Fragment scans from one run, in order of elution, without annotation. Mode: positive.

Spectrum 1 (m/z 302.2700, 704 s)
        Mass    abundance
     285.116           24
     284.173          100
     275.203            2
     274.195            9
     267.250            4
     266.146            7
     260.170            4
     258.224            8
     257.265            5
     256.193           30
     255.229            2
     247.144            3
     246.179           10
     244.188            4
     242.280            7
     241.269            4
     232.131            3
     228.195            2
     227.111            2
     204.130            2
     198.072            3
     197.137           85
     155.078            3
     144.137            6
     120.007           19
     118.123            3
     106.128            6
     102.093            2

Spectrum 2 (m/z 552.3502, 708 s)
        Mass    abundance
     544.615            1
     536.321          100
     535.346           27
     525.347            2
     523.267            7
     518.324            3
     517.348            2
     509.284            2
     507.290            3
     497.208            2
     493.233            3
     490.260            3
     483.406            3
     480.281            1
     479.278            1
     459.155            2
     453.204            2
     369.181            2
     357.267            1
     339.141            1
     312.154           12
     311.155           10
     267.124            1
     266.125           76
     265.123           66

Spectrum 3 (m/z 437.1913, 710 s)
        Mass    abundance
     437.194           58
     420.290           37
     419.275          100
     418.268           11
     409.181            3
     405.186            6
     402.273            5
     401.178           12
     399.262            2
     395.172            2
     393.181            2
     391.222            7
     381.174            8
     380.257            2
     377.223            3
     376.305            3
     367.200            5
     363.227           30
     342.984            3
     331.224            2
     324.928            8
     322.904            6
     303.079            4
     228.147           36
     227.170           18
     221.156            2
     211.132            3
     210.143           59

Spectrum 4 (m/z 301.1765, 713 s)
        Mass    abundance
     284.077            6
     283.141          100
     282.220            8
     273.139           12
     272.266            2
     271.232            2
     269.060            5
     265.135            8
     259.110            8
     257.133            5
     255.164           21
     245.098           14
     244.118            2
     243.127            5
     241.137            6
     240.197            2
     239.187            2
     231.068            4
     229.068            2
     227.108            5
     219.214            2
     217.056            4
     215.101            2
     213.101            3
     203.094            3
     201.126            2
     195.081            2
     173.051            3

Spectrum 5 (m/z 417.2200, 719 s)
        Mass    abundance
     417.220            7
     408.004            1
     402.962            1
     361.156            2
     347.220            3
     346.973           12
     345.980            1
     344.973            3
     328.962            1
     315.197            2
     297.241            1
     266.810            1
     265.139            6
     242.093            1
     233.149            2
     223.097            4
     205.085            4
     167.105            3
     135.081            1
     133.064            2
     121.092           16
     120.088           64
     119.085          100
      91.057            2

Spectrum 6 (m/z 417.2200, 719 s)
        Mass    abundance
     400.989            4
     400.185            5
     399.209           25
     389.215            2
     381.289            2
     371.215            3
     361.136            5
     357.258            2
     347.261            3
     297.082           28
     296.076           18
     295.106            6
     281.096            3
     280.066            2
     279.078            8
     278.074            5
     277.092            2
     249.154            2
     134.006            4
     133.008            6
     128.973            3
     127.961            3
     126.988            8
     121.028           21
     120.024           70
     119.041          100
     117.062            2
      91.051            4

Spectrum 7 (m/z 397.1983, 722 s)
        Mass    abundance
     388.322            2
     380.253            3
     379.195           44
     369.286            4
     361.184            5
     351.183            5
     341.141            4
     337.199            2
     327.000            2
     323.116            4
     297.154            2
     291.107            2
     285.155            2
     277.071            5
     271.139           11
     263.095           16
     261.120            3
     247.083           31
     229.078            7
     227.074            3
     225.104            2
     223.093            2
     199.070            3
     187.054            2
     151.045            3
     133.017           39
     119.033          100
     111.019            2

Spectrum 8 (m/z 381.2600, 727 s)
        Mass    abundance
     364.184           24
     363.205          100
     362.237           10
     353.241            8
     351.304            3
     349.202           11
     346.171            6
     345.191           12
     339.262            6
     337.181            4
     335.196           21
     325.139           13
     323.187            2
     321.167           10
     311.211            4
     307.139            7
     298.957            2
     297.113            3
     291.155            3
     283.280            2
     281.153            6
     280.131           30
     279.129           14
     269.163            3
     261.120            3
     255.122            3
     231.081            4
     185.052           46

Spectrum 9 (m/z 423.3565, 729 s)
        Mass    abundance
     406.333           83
     405.331          100
     395.327            1
     393.254            1
     391.259            1
     389.311            3
     388.326           57
     387.240            2
     377.223            3
     371.282            5
     370.302           13
     367.172            2
     363.257            1
     359.277            1
     353.267            4
     349.250            1

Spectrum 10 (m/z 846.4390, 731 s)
        Mass    abundance
     829.380           29
     828.572           32
     827.531            9
     819.480            5
     811.391           40
     803.526            4
     800.381            4
     793.140            5
     790.423            6
     783.427            5
     761.663            4
     759.755            7
     755.358            5
     731.644           11
     705.168            6
     661.630          100
     660.685           11
     659.812            6
     639.427            5
     634.395            5
     605.706            9
     564.279           11
     562.322            9
     531.303            6
     503.483            4
     432.245            5
     371.199            4
     235.992            5

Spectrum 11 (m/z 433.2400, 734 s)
        Mass    abundance
     416.875            5
     416.206          100
     415.248           64
     414.217            4
     405.201            8
     401.473            4
     398.283           17
     397.207           11
     391.214            5
     387.215           11
     377.170           14
     373.234            5
     370.278            4
     363.191           10
     359.164            8
     322.931           26
     320.915           35
     319.002            7
     299.169           19
     284.128            4
     283.094           46
     266.166            8
     265.132            9
     253.094           40
     223.155            4
     209.013            8
     173.111            5
     119.043           73

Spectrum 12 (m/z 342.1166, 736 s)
        Mass    abundance
     325.147           16
     324.158           76
     323.162           51
     314.201            4
     306.146            5
     297.197            5
     296.126            7
     295.124            6
     286.206            7
     285.198            9
     281.176           10
     267.173            5
     266.055           31
     265.077           24
     248.020           24
     236.128            6
     235.066           20
     202.037            7
     193.059           11
     178.000           14
     151.005           47
     150.076           11
     133.010          100
     127.975            5
     115.979           33
     110.112            4
      98.017           48
      97.003           28

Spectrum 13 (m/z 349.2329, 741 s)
        Mass    abundance
     331.207           20
     321.216            7
     319.189            6
     303.184            1
     297.092            1
     279.139          100
     261.111            3
     249.132           66
     221.114            2
     179.058            1

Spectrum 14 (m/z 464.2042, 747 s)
        Mass    abundance
     392.097           29
     338.941           36
     336.650           26
     205.050           26
     173.111           30
     130.949           30
     121.092           27
     120.088           49
     119.085          100

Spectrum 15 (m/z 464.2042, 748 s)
        Mass    abundance
     464.207            8
     455.363            4
     447.194          100
     446.265           33
     445.319            4
     442.758           12
     436.328            2
     429.253            7
     428.269            4
     420.230            2
     418.214            4
     408.155            4
     404.164            3
     401.266            2
     393.312            1
     391.266            3
     390.306            2
     387.271            7
     385.201            3
     375.249            1
     353.051            3
     345.285            1
     341.159            2
     319.246            3
     317.217            3
     316.139            2
     313.980            1
     195.127            1

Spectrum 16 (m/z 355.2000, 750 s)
        Mass    abundance
     355.199           18
     319.222          100
     291.228            4
     285.122            7
     285.008            3
     267.155            3
     249.145           46
     233.054            1
     221.150           42
     215.043            7
     179.067            4

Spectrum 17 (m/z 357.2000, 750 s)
        Mass    abundance
     357.197           19
     321.229            6
     320.226            8
     319.223          100
     291.228            4
     287.118            7
     287.005            1
     267.155            3
     251.150            1
     250.148            4
     249.145           48
     235.051            1
     222.154            3
     221.150           47
     217.040            8
     179.067            4
     167.067            1

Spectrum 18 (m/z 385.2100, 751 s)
        Mass    abundance
     385.210            8
     349.233          100
     347.218            2
     331.223           10
     329.206            2
     321.239            4
     319.223            4
     303.228            2
     297.166            3
     285.122           35
     279.156           25
     261.145            7
     249.145           67
     233.150            3
     221.150           17
     179.067            8
     120.089            1
     119.085            3

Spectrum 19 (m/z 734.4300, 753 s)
        Mass    abundance
     734.440            5
     717.376           15
     716.336           18
     704.170            3
     699.344            7
     698.120            1
     690.600            1
     688.403            2
     674.447            1
     661.412            1
     643.281            1
     623.397            5
     617.440            1
     551.472            1
     549.476            5
     496.439            1
     419.248            1
     350.278            1
     320.188           29
     319.208           37
     250.079            3
     249.089            7
     222.133            4
     221.099            9
     186.132            5
     185.000           11
     184.007          100

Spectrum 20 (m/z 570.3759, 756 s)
        Mass    abundance
     570.371           12
     561.558           20
     553.369          100
     552.295           91
     542.712            9
     540.329            6
     535.404           24
     534.373           10
     524.337           12
     510.358            6
     509.113           11
     507.245           18
     494.297           18
     464.319            5
     459.187           15
     458.329            5
     429.241           12
     418.213            5
     328.250           12
     327.233           16
     326.101           48
     325.151           20
     323.188            6
     286.155           38
     285.071           30
     266.090            5
     136.067            7
     135.068           13

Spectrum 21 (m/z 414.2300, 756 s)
        Mass    abundance
     399.170            1
     397.982            1
     397.174          100
     396.235           33
     379.225            3
     358.223            1
     342.268            3
     280.094           22
     279.161           11
     263.137           24
     247.128            2
     133.976            1
     133.049            3
     120.048            1
     119.129            3

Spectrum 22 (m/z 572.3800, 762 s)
        Mass    abundance
     563.967            2
     555.406          100
     554.271           18
     544.287            2
     542.341            6
     541.464            1
     537.298            7
     536.320            1
     526.399            3
     516.226            2
     512.373           11
     511.422            2
     496.369            1
     434.338            2
     431.344            4
     415.260            3
     387.328            3
     383.211            1
     328.203            3
     327.171            3
     326.165            2
     325.143            2
     288.156            1
     287.183            2
     286.108            3
     285.143            1
     265.123            1
     135.074            1

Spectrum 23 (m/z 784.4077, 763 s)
        Mass    abundance
     767.389           40
     766.594            3
     749.378          100
     724.544            2
     707.373            3
     621.278           11
     599.378            1
     475.163            3
     407.181            3
     343.160           21
     184.982            2
     183.986           21

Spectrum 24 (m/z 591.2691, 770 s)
        Mass    abundance
     591.273          100
     582.945            1
     582.216            4
     574.336           11
     573.366           14
     572.603            1
     563.187            1
     561.139            7
     556.351            1
     555.332            2
     547.211            1
     545.119            1
     535.348            2
     531.317            2
     525.465            1
     493.356            1
     403.099            1
     265.227            1

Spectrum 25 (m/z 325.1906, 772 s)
        Mass    abundance
     308.202            3
     307.178           28
     306.198            3
     297.157            2
     293.148            4
     289.189            3
     283.184            3
     281.152            3
     279.159            3
     269.976            2
     269.086          100
     267.180            1
     265.124            2
     255.068            2
     251.088            1
     225.060            1
     212.942            1
     191.087            2
     173.044           10
     135.023           69
     107.023            2

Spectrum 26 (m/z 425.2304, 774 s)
        Mass    abundance
     416.680            4
     408.356            5
     407.260            3
     390.428            2
     383.189            2
     365.172            3
     291.137           21
     277.064            3
     275.148           20
     249.081            2
     247.069            1
     233.094            5
     215.080           24
     203.128            2
     197.072            2
     187.070            8
     173.052            2
     171.084            4
     169.130            2
     161.086           12
     159.094            3
     157.074            2
     151.035            4
     141.045            7
     133.046           12
     119.073          100
     117.050            2
      91.057            3

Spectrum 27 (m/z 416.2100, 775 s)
        Mass    abundance
     399.217            4
     398.167            6
     296.071           25
     295.074           16
     280.050            4
     279.111            3
     278.150            8
     277.093            4
     260.084            2
     259.114            1
     252.176            1
     248.056            2
     247.093            3
     233.140            1
     152.116            1
     150.999            2
     144.994            1
     134.029            3
     133.018            5
     127.993            3
     126.987            9
     120.020           65
     119.033          100
     117.109            2
     109.046            1
      97.069            1
      92.071            1
      91.120            4

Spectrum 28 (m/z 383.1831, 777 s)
        Mass    abundance
     366.217            6
     365.212           51
     364.270            7
     355.205            6
     353.199            5
     347.202           24
     341.179            2
     339.339            3
     337.235            4
     335.216            3
     327.106           11
     313.100            7
     301.094            3
     283.178            3
     281.163            2
     249.113            5
     247.113            3
     233.105           20
     215.084           22
     203.066            9
     187.123            6
     185.148            2
     175.151            3
     173.053            8
     159.180            3
     157.076            8
     133.037           11
     119.044          100

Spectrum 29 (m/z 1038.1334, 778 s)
        Mass    abundance
     957.143            6
     952.859            3
     893.188            4
     876.171            3
     864.112           23
     800.148           37
     736.189           17
     688.116            3
     672.239            4
     632.088            5
     598.981            3
     523.731            3
     504.650            3
     491.511            3
     465.047            4
     337.121           15
     293.081            4
     262.768            3
     261.090          100
     260.081            4
     233.025           79
     197.070           38
     187.073            7
     185.059           40
     169.064            8
     168.056            7
     141.069           16
     141.024            3

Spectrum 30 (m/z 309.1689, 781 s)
        Mass    abundance
     292.261            3
     291.162          100
     281.151           15
     277.158           24
     273.181           15
     267.083           38
     265.116            7
     263.201           10
     253.092           39
     251.189            3
     249.072           30
     241.038            3
     239.094            4
     235.106            7
     233.218            3
     231.121            3
     225.023            4
     223.202            4
     221.139            8
     217.122            3
     211.143            3
     207.051            5
     177.057            5
     151.123            5
     149.086            3
     135.092            4
     133.016            5
     109.057            3

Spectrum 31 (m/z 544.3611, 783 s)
        Mass    abundance
     496.305            9
     494.589            1
     466.296           11
     465.295            1
     385.106            1
     345.238            3
     334.245            1
     314.123            1
     313.117            2
     305.209            3
     304.223            2
     263.163            1
     249.149            1
     234.154           14
     233.150           24
     219.173            3
     184.073            8
     157.049            2
     135.080            2
     133.085            2
     133.064            3
     130.158            1
     119.085            3
     102.127          100
     101.060            1
      97.948            1

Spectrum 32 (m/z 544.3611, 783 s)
        Mass    abundance
     535.976            9
     535.235            8
     529.033            2
     528.024            8
     527.286           80
     526.309          100
     525.359            2
     516.327            3
     514.317           63
     513.418            4
     509.237           12
     508.153            6
     501.283            3
     500.316            3
     498.254            3
     496.290           36
     495.357            3
     489.251            6
     488.344            5
     484.305            5
     483.328            2
     471.289           10
     470.335            2
     403.173            7
     369.199            2
     345.314            4
     285.005            2
     184.073            4

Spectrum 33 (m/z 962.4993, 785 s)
        Mass    abundance
     946.283            1
     945.439           28
     944.381            3
     926.297            1
     778.376            2
     777.418          100
     737.344            2
     609.484            1
     493.261           78
     209.140            4

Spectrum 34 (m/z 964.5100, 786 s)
        Mass    abundance
     947.564           59
     946.472           21
     934.540            4
     929.546           11
     928.517            5
     920.717            2
     911.694            4
     904.523            3
     881.948            2
     859.420            3
     855.558            4
     840.044            2
     832.485            3
     808.579            2
     790.618            2
     784.117            2
     779.457          100
     778.283           58
     758.522            2
     739.353            2
     738.302            3
     695.504            2
     651.517            2
     496.451            3
     495.350           31
     494.323           49
     493.269           28
     210.018            3

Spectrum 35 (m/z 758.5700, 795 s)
        Mass    abundance
     741.453            5
     740.455            4
     728.495            2
     723.494            3
     604.618            2
     502.609            1
     496.394            1
     184.010          100

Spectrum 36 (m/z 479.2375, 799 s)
        Mass    abundance
     470.576           27
     463.100            5
     462.268           37
     461.261          100
     451.207            8
     449.318           10
     447.310           10
     444.256            7
     443.227           19
     437.150            5
     436.406           23
     435.284            6
     434.334            9
     433.244           20
     423.200           28
     419.323           37
     415.340            6
     409.111           13
     405.155           44
     391.339            5
     381.232           14
     379.272            5
     377.243            5
     343.197            9
     283.183            6
     270.219            9
     213.065            7
     133.086            5

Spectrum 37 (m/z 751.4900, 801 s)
        Mass    abundance
     734.479           78
     733.476            8
     722.009            2
     721.217           16
     716.428            2
     691.485          100
     610.608            3
     407.008            1
     391.281            6
     390.277            5
     388.266            4
     387.297            3
     365.224            7
     364.227            8
     362.296            1
     361.342            1

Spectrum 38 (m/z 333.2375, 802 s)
        Mass    abundance
     316.199           11
     315.212          100
     314.306           13
     305.215           14
     303.209           13
     297.222           12
     291.169            6
     287.211           16
     277.156           14
     273.217            5
     263.149           32
     259.126            4
     251.210            5
     249.157           15
     235.140            6
     233.114           45
     231.104            3
     221.153            4
     191.115            4
     179.111            6
     177.111            5
     163.102            4
     161.131            3
     151.049            4
     149.073            4
     135.048            4
     127.019            8
     121.066            3

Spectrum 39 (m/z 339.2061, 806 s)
        Mass    abundance
     322.281            2
     321.193           25
     320.235            3
     311.177            2
     303.208            9
     297.129            1
     295.157           18
     293.181            2
     283.120          100
     282.229            1
     279.122            5
     277.157            8
     269.099            7
     265.182            3
     253.100            3
     239.070           12
     227.045            1

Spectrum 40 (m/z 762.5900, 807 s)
        Mass    abundance
     745.509           10
     744.519            8
     727.476            5
     726.283            2
     719.637            2
     702.480            2
     621.515            4
     578.195            2
     577.528           73
     563.590            2
     506.283            1
     498.414            1
     378.274            3
     186.023           13
     185.003           27
     184.005          100

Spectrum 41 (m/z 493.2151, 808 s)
        Mass    abundance
     484.946            6
     484.269           18
     477.013           17
     476.203           59
     475.304           61
     474.430           14
     471.806          100
     465.354            4
     463.185            4
     457.260           14
     455.264            5
     447.123            8
     437.290           12
     436.296            3
     433.318            6
     430.773           16
     423.221            7
     419.264            8
     408.812            3
     405.274            4
     357.148            7
     327.166           12
     325.154           24
     209.060           15
     185.063            6
     184.042           20
     159.106            3
     135.011           17

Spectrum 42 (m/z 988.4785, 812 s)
        Mass    abundance
     971.508          100
     969.802            3
     953.640            2
     952.587            1
     929.289            2
     928.636           53
     927.631            6
     895.936            2
     883.697            2
     824.572            2
     820.168            2
     804.100            2
     803.364           54
     777.496            3
     748.437            1
     737.399           11
     736.669            2
     707.512            1
     699.323            1
     661.487            1
     603.311            1
     569.314            5
     519.232           54
     493.243           66
     336.260            2
     291.186            1
     235.117            3
     209.073            1

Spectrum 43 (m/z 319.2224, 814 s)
        Mass    abundance
     301.170           19
     300.356            1
     291.192           10
     283.276            1
     277.134            1
     273.191            4
     263.099            7
     249.966            2
     249.109          100
     245.106            1
     237.115            1
     225.011            1
     221.127           18
     207.002            1
     151.061            2

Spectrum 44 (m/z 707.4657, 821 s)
        Mass    abundance
     690.481          100
     689.515            5
     677.292           11
     648.047            3
     647.430           94
     185.090            1
     184.015            6

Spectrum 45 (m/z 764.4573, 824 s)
        Mass    abundance
     764.452            2
     747.503           40
     746.622            4
     745.897            1
     729.384          100
     704.508           17
     703.517            1
     687.346            4
     623.516           12
     615.369            1
     613.299            2
     605.573            1
     579.559            3
     573.345            1
     517.315            3
     499.284            5
     457.270            2
     403.262            3
     385.147           10
     384.319            2
     343.165            2
     289.162            2
     271.017           45
     229.145            4
     186.031            1
     185.021            1
     184.029            4
     156.980           21

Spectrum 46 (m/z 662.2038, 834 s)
        Mass    abundance
     653.114           33
     645.435           17
     644.465           33
     643.438           11
     632.514            4
     631.450            4
     627.304            5
     626.468            6
     618.454            4
     617.473            5
     608.821            2
     605.351            4
     601.973           21
     601.085          100
     599.399            4
     568.934            4
     564.537            4
     550.013            5
     548.995           24
     536.324            3
     535.393            3
     477.338            6
     453.286            3
     419.353           13
     379.405            3
     291.209            3
     265.054            3
     247.278            3

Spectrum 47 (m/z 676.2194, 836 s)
        Mass    abundance
     660.067            4
     659.438          100
     658.509           19
     657.581            4
     646.510            2
     641.353            3
     640.427            1
     616.427           31
     615.440            8
     571.459            1
     535.343            2
     491.451            1
     364.309            1
     333.242            1
     309.179            1
     289.170            1

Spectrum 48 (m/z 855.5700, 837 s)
        Mass    abundance
     839.295            4
     838.562           93
     837.597          100
     796.305            4
     795.567           99
     794.614           36
     793.572            5
     750.549            1
     749.551            1
     711.486            1
     529.360            1
     485.325            1
     441.285            1
     397.227            1
     353.195            1
     335.265            2
     309.145            1
     291.193            3
     265.116            1

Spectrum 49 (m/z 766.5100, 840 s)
        Mass    abundance
     750.166            3
     749.482          100
     748.602            3
     731.496            1
     707.516            1
     706.502           67
     705.528            6
     661.467            1
     625.519           13
     335.195            1
     309.145            1
     291.180            2
     183.984            2

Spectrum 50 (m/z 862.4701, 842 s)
        Mass    abundance
     845.523           11
     844.622           15
     828.761            2
     827.478          100
     826.529            4
     809.459            2
     806.412            2
     789.364            1
     775.639            5
     726.439            3
     677.652           13
     651.566            2

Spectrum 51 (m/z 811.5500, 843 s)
        Mass    abundance
     795.250            5
     794.518          100
     793.577           51
     776.504            1
     752.241            3
     751.517           65
     750.628           10
     749.571            2
     706.502            1
     668.423            1
     353.177            1
     335.203            1
     309.074            1
     291.155            2
     183.998            2

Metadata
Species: Homo sapiens
MS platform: LTQ Orbitrap Velos
Preparation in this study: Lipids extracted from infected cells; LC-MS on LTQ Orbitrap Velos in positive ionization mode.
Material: cells
Dose: MOI 5
Method: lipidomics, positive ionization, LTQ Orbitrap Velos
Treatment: icSARS-CoV delta ORF6 mutant infection
Strain: 2B4
Time: 36 h post-infection
Data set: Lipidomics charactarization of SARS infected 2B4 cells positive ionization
